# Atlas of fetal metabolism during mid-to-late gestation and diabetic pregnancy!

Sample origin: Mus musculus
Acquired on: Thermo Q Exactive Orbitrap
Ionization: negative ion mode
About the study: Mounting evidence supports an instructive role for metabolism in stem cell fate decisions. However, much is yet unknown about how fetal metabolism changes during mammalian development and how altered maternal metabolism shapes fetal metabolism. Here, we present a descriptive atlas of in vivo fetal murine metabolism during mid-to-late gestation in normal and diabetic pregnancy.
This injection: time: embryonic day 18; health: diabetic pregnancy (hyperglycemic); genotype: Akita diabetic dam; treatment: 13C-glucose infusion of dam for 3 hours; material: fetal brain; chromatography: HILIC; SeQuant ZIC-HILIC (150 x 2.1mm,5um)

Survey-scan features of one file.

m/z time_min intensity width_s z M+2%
116.981 10.32 2.7e4 30 - -
184.951 10.32 2.2e4 54 - -
546.071 10.32 2.2e4 20 - -
465.979 10.32 2.0e4 23 - -
274.055 10.32 2.0e4 23 - -
374.984 10.32 1.9e4 16 - -
223.008 10.32 1.8e4 32 - -
773.192 10.32 1.3e4 17 - -
248.022 10.32 1.3e4 16 - -
287.951 10.32 1.3e4 13 - -
247.055 10.38 1.8e5 17 - -
365.034 10.38 1.8e5 20 1 -
246.060 10.38 1.7e5 17 - -
244.951 10.38 4.8e4 17 - -
262.952 10.38 4.5e4 17 - -
300.038 10.38 4.2e4 17 - -
229.045 10.38 4.0e4 17 - -
228.049 10.38 3.0e4 14 - -
228.920 10.38 1.7e4 17 - -
344.027 10.44 1.2e5 11 - -
401.048 10.44 1.0e5 17 - -
395.085 10.44 7.5e4 24 - -
308.046 10.44 7.5e4 21 - -
169.983 10.44 5.9e4 17 - -
313.002 10.44 5.4e4 42 - -
136.938 10.44 3.2e4 17 - -
364.026 10.44 1.9e4 14 - -
254.912 10.44 1.9e4 79 - -
390.979 10.44 1.8e4 24 - -
603.954 10.44 1.2e4 14 - -
98.954 10.50 2.0e5 17 - -
216.908 10.50 1.9e5 17 - -
264.941 10.50 1.4e5 14 - -
196.921 10.50 1.3e5 14 - -
252.913 10.50 9.6e4 17 - -
216.917 10.50 8.4e4 17 - -
158.933 10.50 6.7e4 17 - -
282.951 10.50 5.4e4 17 - -
348.900 10.50 4.8e4 14 - -
254.989 10.50 4.2e4 17 - -
306.996 10.50 3.9e4 14 - -
272.913 10.50 3.6e4 14 - -
238.899 10.50 3.2e4 14 - -
254.902 10.50 3.2e4 14 - -
96.970 10.50 3.0e4 11 - -
97.958 10.50 2.9e4 14 - -
152.916 10.50 2.6e4 14 - -
196.931 10.50 2.3e4 14 - -
96.948 10.50 2.2e4 14 - -
224.904 10.50 2.1e4 14 - -
96.961 10.50 1.9e4 14 - -
339.024 10.50 1.8e4 14 - -
312.006 10.50 1.5e4 23 - -
136.951 10.50 1.5e4 14 - -
314.894 10.50 1.5e4 14 - -
134.914 10.50 1.5e4 14 - -
307.078 10.50 1.5e4 121 - -
288.985 10.55 1.1e5 24 - -
275.016 10.55 5.8e4 28 - -
336.014 10.55 3.5e4 17 - -
276.019 10.55 2.3e4 21 - -
273.000 10.55 2.1e4 14 - -
277.022 10.55 1.8e4 17 - -
123.900 10.55 1.3e4 76 - -
111.018 10.61 4.6e4 48 - -
191.007 10.61 4.0e4 38 - -
586.057 10.61 2.6e4 17 - -
505.456 10.61 1.6e4 20 - -
526.907 10.67 9.1e4 31 1 14
493.943 10.67 8.5e4 17 2 -
252.958 10.67 6.5e4 27 - -
463.997 10.67 5.9e4 27 - -
520.903 10.67 5.7e4 24 - -
602.901 10.67 4.9e4 24 - -
290.992 10.67 4.7e4 14 - -
265.466 10.67 3.7e4 20 - -
289.989 10.67 3.6e4 17 - -
624.885 10.67 3.2e4 27 - -
240.975 10.67 3.0e4 20 - -
473.470 10.67 2.8e4 17 - -
542.926 10.67 2.7e4 17 1 -
220.503 10.67 2.6e4 24 - -
194.904 10.67 2.6e4 24 - -
487.974 10.67 2.5e4 24 - -
362.049 10.67 2.4e4 24 - -
158.923 10.67 2.4e4 31 - -
290.966 10.67 2.2e4 14 - -
392.901 10.67 2.1e4 27 - -
180.520 10.67 1.8e4 24 - -
548.889 10.67 1.7e4 24 - -
505.432 10.67 1.7e4 14 - -
553.917 10.67 1.6e4 14 - -
194.057 10.67 1.5e4 14 - -
547.932 10.67 1.1e4 20 - -
260.966 10.67 9.8e3 17 - -
130.021 10.73 1.8e5 20 - -
113.014 10.73 1.7e5 31 - -
131.024 10.73 1.1e5 20 - -
177.021 10.73 7.8e4 20 - -
191.027 10.73 7.4e4 38 - -
